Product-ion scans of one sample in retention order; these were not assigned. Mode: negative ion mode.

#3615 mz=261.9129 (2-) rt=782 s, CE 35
strong (>30%): 270.9182 261.9132 258.4289 257.9285 244.9394 235.9325 216.3293
medium (5-30%): 271.4192 248.9236 235.4335 231.9491 224.9424 222.9433 74.9926

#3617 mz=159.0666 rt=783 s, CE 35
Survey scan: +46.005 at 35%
strong (>30%): 159.0666 132.0556 106.0398 78.9176 74.9926 65.0133
medium (5-30%): 135.9817 132.9832 118.0400 115.0754 93.0528 91.0290 90.9703 76.9901

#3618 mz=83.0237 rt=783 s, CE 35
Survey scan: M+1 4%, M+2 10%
strong (>30%): 83.0238
weak (<5%): 68.0025 66.9580 65.0133

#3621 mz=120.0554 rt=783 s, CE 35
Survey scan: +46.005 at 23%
strong (>30%): 120.0556
medium (5-30%): 61.9872
weak (<5%): 105.0320 94.9917 93.0447 93.0081 79.0288 77.1003 65.0133 63.8905

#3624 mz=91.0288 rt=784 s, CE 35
strong (>30%): 91.0289 74.9895
medium (5-30%): 64.0180 50.0024
weak (<5%): 75.9610 64.0055 63.9586 59.9661

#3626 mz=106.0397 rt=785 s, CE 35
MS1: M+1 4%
strong (>30%): 106.0399
medium (5-30%): 65.0133 64.0181
weak (<5%): 103.9190 102.9218 79.0289 59.9953

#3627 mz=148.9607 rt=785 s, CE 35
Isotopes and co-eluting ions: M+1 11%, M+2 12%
strong (>30%): 148.9609 74.9926
weak (<5%): 134.8191 106.0398 104.8703 90.9701 90.9322 83.9172 75.9933 65.9973

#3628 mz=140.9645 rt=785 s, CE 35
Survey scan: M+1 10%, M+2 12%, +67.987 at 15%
strong (>30%): 74.9926
weak (<5%): 140.9644 99.0549 93.0331 79.0173 63.9612

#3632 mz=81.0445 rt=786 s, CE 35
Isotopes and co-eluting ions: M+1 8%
strong (>30%): 81.0446
medium (5-30%): 78.9579 65.0133
weak (<5%): 64.0180

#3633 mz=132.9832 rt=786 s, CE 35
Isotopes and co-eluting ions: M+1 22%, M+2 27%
strong (>30%): 132.9833
medium (5-30%): 74.9926
weak (<5%): 106.0399 93.0002 91.0289 75.9933

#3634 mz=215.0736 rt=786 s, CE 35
strong (>30%): 215.0735
medium (5-30%): 149.1156 148.9609 147.0998 143.9997 66.9648 65.9570
weak (<5%): 192.9513 174.9402 144.0080 142.9964 132.9832 93.0527 74.9926

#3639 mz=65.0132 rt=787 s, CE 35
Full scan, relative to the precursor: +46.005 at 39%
strong (>30%): 65.0133
weak (<5%): 64.9690 64.0055

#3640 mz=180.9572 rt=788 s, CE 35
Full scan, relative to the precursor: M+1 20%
strong (>30%): 140.9646 74.9926
medium (5-30%): 158.9751 93.0333
weak (<5%): 180.9571 141.9649 137.0233 125.0368 80.9155 76.9899

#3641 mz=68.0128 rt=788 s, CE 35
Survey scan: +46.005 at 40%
strong (>30%): 68.0130 50.0024
weak (<5%): 66.0646 65.9972

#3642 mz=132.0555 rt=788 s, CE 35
strong (>30%): 132.0557 91.0290 88.0392 74.9927 67.0290
medium (5-30%): 115.0025 105.0446 93.0001 81.0446 77.0134 71.0126 65.0133 64.0180
weak (<5%): 91.9024

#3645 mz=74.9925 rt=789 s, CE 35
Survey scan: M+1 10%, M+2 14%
strong (>30%): 74.9926

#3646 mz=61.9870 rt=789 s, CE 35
strong (>30%): 61.9871
medium (5-30%): 61.9951

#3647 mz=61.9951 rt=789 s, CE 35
strong (>30%): 61.9871
medium (5-30%): 61.9951

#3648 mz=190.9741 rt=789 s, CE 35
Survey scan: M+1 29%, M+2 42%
strong (>30%): 190.9743
weak (<5%): 164.9387 150.9586 132.9833 90.9701

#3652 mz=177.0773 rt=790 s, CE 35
strong (>30%): 150.9584 76.9902
medium (5-30%): 177.0776 150.0666 148.9611 136.9786 136.9392 133.0283 108.0555 106.0400 82.0399 78.9177 74.9925 61.9871

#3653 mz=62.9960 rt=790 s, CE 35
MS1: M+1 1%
strong (>30%): 62.9961
weak (<5%): 60.9919

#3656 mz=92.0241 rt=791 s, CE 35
strong (>30%): 92.0242 65.0133
medium (5-30%): 50.0024
weak (<5%): 86.9813 75.9891 67.9358

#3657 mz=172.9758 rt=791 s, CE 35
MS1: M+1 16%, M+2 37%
strong (>30%): 172.9760 132.9832 74.9926
medium (5-30%): 154.9582 154.9465 111.0077 90.9701
weak (<5%): 146.0349 133.9841 132.0556 119.0240 111.0803 91.0289 65.0133

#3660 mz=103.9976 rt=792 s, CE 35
strong (>30%): 60.0079
medium (5-30%): 76.9230 63.9992 58.9104

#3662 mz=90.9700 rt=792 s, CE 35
strong (>30%): 90.9701
medium (5-30%): 74.9896 50.0024
weak (<5%): 64.0180 59.9661

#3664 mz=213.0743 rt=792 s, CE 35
strong (>30%): 213.0779
medium (5-30%): 149.1155 147.0998 64.9690 63.9612
weak (<5%): 157.0151 156.0115 142.0040 141.0005 137.0463 136.0427 93.0527 92.0493 65.9684

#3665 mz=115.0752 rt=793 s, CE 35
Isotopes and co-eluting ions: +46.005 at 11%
strong (>30%): 115.0753 74.9926
medium (5-30%): 95.8705 73.0395 71.0490 71.0126 65.0133 59.0126 56.0650

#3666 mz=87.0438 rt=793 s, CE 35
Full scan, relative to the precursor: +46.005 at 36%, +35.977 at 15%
strong (>30%): 87.0439
medium (5-30%): 76.6523 75.8116 75.4538 69.2453 68.4621 66.6939 66.4781 61.0242
weak (<5%): 55.1220

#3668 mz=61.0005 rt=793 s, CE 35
strong (>30%): 60.9919

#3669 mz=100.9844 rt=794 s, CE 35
strong (>30%): 74.9925 58.0286
medium (5-30%): 60.9918 58.9326 56.9946

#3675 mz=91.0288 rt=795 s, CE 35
strong (>30%): 91.0289 74.9895
medium (5-30%): 59.9661 50.0024
weak (<5%): 88.0994 76.0052 75.9608 64.0180 53.0412 50.9044

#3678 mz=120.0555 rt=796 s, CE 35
strong (>30%): 120.0555
medium (5-30%): 61.9871
weak (<5%): 108.0342 83.0283 79.0289 65.0133

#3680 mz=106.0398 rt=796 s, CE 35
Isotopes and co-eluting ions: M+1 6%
strong (>30%): 106.0399
medium (5-30%): 65.0133 64.0180
weak (<5%): 79.0289

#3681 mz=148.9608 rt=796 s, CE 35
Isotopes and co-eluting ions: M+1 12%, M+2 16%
strong (>30%): 148.9609 74.9926
weak (<5%): 126.9740 106.0399 104.0412 91.0817 75.9933 69.8923 68.9374 65.9972

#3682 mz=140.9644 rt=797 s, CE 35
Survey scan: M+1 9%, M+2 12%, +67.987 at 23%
strong (>30%): 74.9926
medium (5-30%): 63.9612
weak (<5%): 140.9647 114.0082 99.0186 75.9935 52.0775

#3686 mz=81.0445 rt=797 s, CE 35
strong (>30%): 81.0446
medium (5-30%): 78.9578 65.0133 64.0180
weak (<5%): 62.9630

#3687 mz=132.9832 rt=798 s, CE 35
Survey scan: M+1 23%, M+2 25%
strong (>30%): 132.9833
medium (5-30%): 74.9926
weak (<5%): 106.0400 93.0002 91.0289 82.0399 65.0133

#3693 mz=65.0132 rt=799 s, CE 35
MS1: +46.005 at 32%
strong (>30%): 65.0133
weak (<5%): 64.9690 64.0054

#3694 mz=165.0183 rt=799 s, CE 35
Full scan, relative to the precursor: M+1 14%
strong (>30%): 121.0283
medium (5-30%): 165.0189 149.0085 90.9701 82.0398
weak (<5%): 79.9560 77.0385

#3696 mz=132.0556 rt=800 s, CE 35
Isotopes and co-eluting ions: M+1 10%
strong (>30%): 132.0557 105.0446 91.0289 74.9925 67.0289
medium (5-30%): 93.0001 88.0390 81.0446 65.0133 64.0181
weak (<5%): 115.0028 75.0073 56.9828 50.0024

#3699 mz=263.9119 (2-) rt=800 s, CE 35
strong (>30%): 259.9269 251.4225 250.9221 238.4328 237.9322 225.4428 224.9422 215.9373
medium (5-30%): 259.4283 250.9097 228.9268 224.9305 216.4378 202.9469

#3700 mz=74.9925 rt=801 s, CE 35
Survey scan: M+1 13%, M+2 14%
strong (>30%): 74.9926

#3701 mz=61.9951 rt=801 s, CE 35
strong (>30%): 61.9871
medium (5-30%): 61.9951

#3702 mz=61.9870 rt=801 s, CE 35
strong (>30%): 61.9871
medium (5-30%): 61.9951

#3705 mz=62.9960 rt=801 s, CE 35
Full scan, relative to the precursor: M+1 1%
strong (>30%): 62.9961
weak (<5%): 60.9919

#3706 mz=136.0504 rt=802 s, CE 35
strong (>30%): 136.0509 118.0400
medium (5-30%): 109.0394 106.0398 96.0317 88.9466 67.0289 63.9612

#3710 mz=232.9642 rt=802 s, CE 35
strong (>30%): 232.9649 192.9715 74.9925
medium (5-30%): 219.9335 219.0986 206.9517 162.8511 83.0489 73.0135 72.9103 67.0073
weak (<5%): 134.8401 121.1545 50.9157

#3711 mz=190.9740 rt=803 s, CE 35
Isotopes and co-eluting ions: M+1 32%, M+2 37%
strong (>30%): 190.9742
weak (<5%): 172.9636 164.9385 150.9584 132.9832 90.9701

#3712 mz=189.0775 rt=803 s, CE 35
strong (>30%): 148.9609
medium (5-30%): 174.9402 149.9619 147.0668 132.9833 106.0399 90.9701 74.9926
weak (<5%): 189.0775 175.9676 162.0661 148.0506 82.0399 65.0133

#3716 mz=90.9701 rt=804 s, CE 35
strong (>30%): 90.9701
medium (5-30%): 74.9896
weak (<5%): 75.9610 59.9661 57.9762 50.0024

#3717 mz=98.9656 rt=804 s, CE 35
strong (>30%): 57.9478 53.0361

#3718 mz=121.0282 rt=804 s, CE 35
strong (>30%): 121.0283 94.9918
medium (5-30%): 93.0333 65.9973

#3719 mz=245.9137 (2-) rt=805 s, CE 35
strong (>30%): 254.9293 241.9405 233.4243 232.9236 228.9499 219.9449 219.9336 218.2910 74.9926
medium (5-30%): 276.9240 254.4317 241.4414 232.9339 219.4457

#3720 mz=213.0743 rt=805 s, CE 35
strong (>30%): 213.0780
medium (5-30%): 149.1156 147.0999 64.9690 63.9612
weak (<5%): 157.0151 148.1123 142.0042 141.0005 137.0464 136.0427 93.0527 92.0493 65.9684

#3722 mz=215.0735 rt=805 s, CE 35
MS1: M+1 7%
strong (>30%): 215.0737
medium (5-30%): 149.1156 148.9610 147.0999 143.9998 66.9649 65.9570
weak (<5%): 192.9510 174.9404 159.0111 144.0082 142.9963 132.9833 93.0527

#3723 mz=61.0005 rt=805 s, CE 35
strong (>30%): 60.9919

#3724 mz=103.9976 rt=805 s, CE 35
strong (>30%): 60.0078
medium (5-30%): 81.1436 79.3858 69.5660 66.6493 66.6467 60.7677 51.5220

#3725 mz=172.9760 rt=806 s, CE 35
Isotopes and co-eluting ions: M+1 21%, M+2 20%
strong (>30%): 172.9761 132.9833 74.9926
medium (5-30%): 154.9466 90.9702
weak (<5%): 154.9587 146.0350 133.9841 132.0556 111.0803 91.0290 75.9934 67.0289 65.0133

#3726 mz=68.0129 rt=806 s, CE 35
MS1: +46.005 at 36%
strong (>30%): 68.0129 50.0024
weak (<5%): 65.9973 59.1514 55.8047

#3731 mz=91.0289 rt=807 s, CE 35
strong (>30%): 91.0289 74.9895
medium (5-30%): 59.9660 50.0024
weak (<5%): 75.9610 65.0135 62.0811

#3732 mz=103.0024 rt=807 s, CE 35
strong (>30%): 59.0126
medium (5-30%): 103.0022 76.9901 74.9925 66.9359 57.0334

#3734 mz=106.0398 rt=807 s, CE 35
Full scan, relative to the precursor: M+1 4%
strong (>30%): 106.0399
medium (5-30%): 65.0133 64.0180
weak (<5%): 103.9189 59.9953

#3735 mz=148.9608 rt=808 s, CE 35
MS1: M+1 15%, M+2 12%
strong (>30%): 148.9609 74.9926
weak (<5%): 106.0397 90.9702 90.9323 75.9933 65.9972 63.0291 55.8973

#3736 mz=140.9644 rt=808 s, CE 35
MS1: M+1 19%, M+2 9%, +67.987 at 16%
strong (>30%): 74.9925
weak (<5%): 140.9645 75.9934 63.9612

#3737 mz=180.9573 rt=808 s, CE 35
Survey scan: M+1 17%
strong (>30%): 140.9646 93.0333 74.9926
medium (5-30%): 158.9753 137.0235
weak (<5%): 180.9573 110.9712 101.9115 80.9156 76.9962 76.9900 75.9935 66.0144

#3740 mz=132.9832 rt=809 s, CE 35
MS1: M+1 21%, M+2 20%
strong (>30%): 132.9833
medium (5-30%): 74.9926
weak (<5%): 115.0026 106.0399 93.0002 91.0289 89.0231 75.0075 74.9896 71.0126 65.0133

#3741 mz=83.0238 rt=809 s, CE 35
strong (>30%): 83.0238
weak (<5%): 66.9580 65.9974 65.0133

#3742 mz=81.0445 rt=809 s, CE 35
strong (>30%): 81.0446
medium (5-30%): 78.9578 65.0133 64.0180

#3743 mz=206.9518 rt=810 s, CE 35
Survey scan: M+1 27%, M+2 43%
strong (>30%): 206.9518
medium (5-30%): 132.9832
weak (<5%): 148.9610 74.9925

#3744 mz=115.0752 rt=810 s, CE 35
strong (>30%): 115.0753 74.9927
medium (5-30%): 89.0134 83.8694 78.0359 77.0338 73.0395 71.0490 71.0127 58.0286
weak (<5%): 91.9898

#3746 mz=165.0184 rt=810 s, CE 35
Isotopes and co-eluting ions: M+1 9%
strong (>30%): 121.0283
medium (5-30%): 165.0186
weak (<5%): 149.0086 90.9701 82.0398 77.0384

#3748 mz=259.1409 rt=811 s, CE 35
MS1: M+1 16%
strong (>30%): 259.1413 241.1305 197.1403 192.9717 130.0976 127.0503
medium (5-30%): 245.9318 232.9647 215.1505 145.0608 134.9808 128.0341 113.0711 78.9578

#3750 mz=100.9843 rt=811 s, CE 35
strong (>30%): 74.9926
medium (5-30%): 90.0952 60.9919 58.9683 58.9590 58.0286 56.9945

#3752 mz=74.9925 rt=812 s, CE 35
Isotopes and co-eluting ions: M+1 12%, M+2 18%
strong (>30%): 74.9926
weak (<5%): 59.9661

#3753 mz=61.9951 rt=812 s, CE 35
strong (>30%): 61.9872
medium (5-30%): 61.9952

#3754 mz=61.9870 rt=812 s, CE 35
strong (>30%): 61.9872
medium (5-30%): 61.9951

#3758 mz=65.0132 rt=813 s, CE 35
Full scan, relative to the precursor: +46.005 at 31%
strong (>30%): 65.0133
weak (<5%): 64.9691 64.0055

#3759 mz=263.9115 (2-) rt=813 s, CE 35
strong (>30%): 259.9269 259.4284 250.9225 250.9099 238.4326 237.9322 225.4427 224.9423 218.5009 215.9368
medium (5-30%): 263.9111 251.4221 250.4118 202.9476

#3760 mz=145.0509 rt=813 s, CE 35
strong (>30%): 145.0508 118.0399
medium (5-30%): 126.9908 101.0599 98.8583 77.0133 76.0638 61.9702

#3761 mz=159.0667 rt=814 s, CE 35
strong (>30%): 159.0667 132.0557 106.0399 78.9176 74.9926 65.0133
medium (5-30%): 135.9815 132.9831 119.0476 118.0399 93.0526 91.0287 90.9701 76.9902

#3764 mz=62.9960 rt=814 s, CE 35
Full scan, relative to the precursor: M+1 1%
strong (>30%): 62.9961

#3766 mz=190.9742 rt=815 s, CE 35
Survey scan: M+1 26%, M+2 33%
strong (>30%): 190.9742
weak (<5%): 164.9385 150.9584 132.9833 90.9702 74.9926

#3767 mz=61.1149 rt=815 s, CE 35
strong (>30%): 60.9919

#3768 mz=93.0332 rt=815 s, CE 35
strong (>30%): 93.0333
medium (5-30%): 73.0103 65.0133
weak (<5%): 90.9702 81.9433 75.9219 74.9895 66.0165 66.0086 65.9973 65.0385 63.9275 52.0622

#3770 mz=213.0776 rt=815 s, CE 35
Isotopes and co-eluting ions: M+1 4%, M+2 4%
strong (>30%): 213.0780
medium (5-30%): 149.1155 147.0998 64.9690 63.9612
weak (<5%): 157.0154 156.0116 148.1122 142.0042 141.0005 137.0462 136.0428 93.0527 92.0493

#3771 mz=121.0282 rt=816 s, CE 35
strong (>30%): 121.0283 94.9919
medium (5-30%): 101.0627 94.0287 93.0333 91.0291 75.9811 65.9973

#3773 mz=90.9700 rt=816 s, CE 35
strong (>30%): 90.9701
medium (5-30%): 74.9895
weak (<5%): 75.9611 72.0550 63.0737 60.0789 59.9661 56.9992 50.0024

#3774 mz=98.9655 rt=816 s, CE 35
strong (>30%): 84.0589 82.9529

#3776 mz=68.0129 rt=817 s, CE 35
strong (>30%): 68.0130 50.0024
weak (<5%): 65.9974 64.3467 63.0331 59.9593

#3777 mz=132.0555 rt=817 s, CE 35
strong (>30%): 132.0557 91.0289 74.9926 67.0289
medium (5-30%): 115.0025 105.0445 93.0002 89.0232 81.0445 75.0076 71.0124 65.0132 64.0181
weak (<5%): 88.0392

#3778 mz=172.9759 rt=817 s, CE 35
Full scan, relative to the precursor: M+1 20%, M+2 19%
strong (>30%): 172.9760 132.9832 74.9926
medium (5-30%): 154.9587 154.9466 90.9701
weak (<5%): 146.0715 146.0349 133.9840 132.0556 119.0240 91.0289 67.0288 65.0133

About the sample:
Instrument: Q Exactive
Study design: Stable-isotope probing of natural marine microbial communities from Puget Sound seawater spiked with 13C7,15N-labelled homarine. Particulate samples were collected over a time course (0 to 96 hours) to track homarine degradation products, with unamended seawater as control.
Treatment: 13C7,15N-labelled homarine
Material: marine particulate matter on filter
Setting: Puget Sound seawater, 8 m depth, summer
Time: 6 hours
Method: HILIC negative mode DDA
Dose: 90 nM
Latitude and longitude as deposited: 48.15 N, 123.01 W
Data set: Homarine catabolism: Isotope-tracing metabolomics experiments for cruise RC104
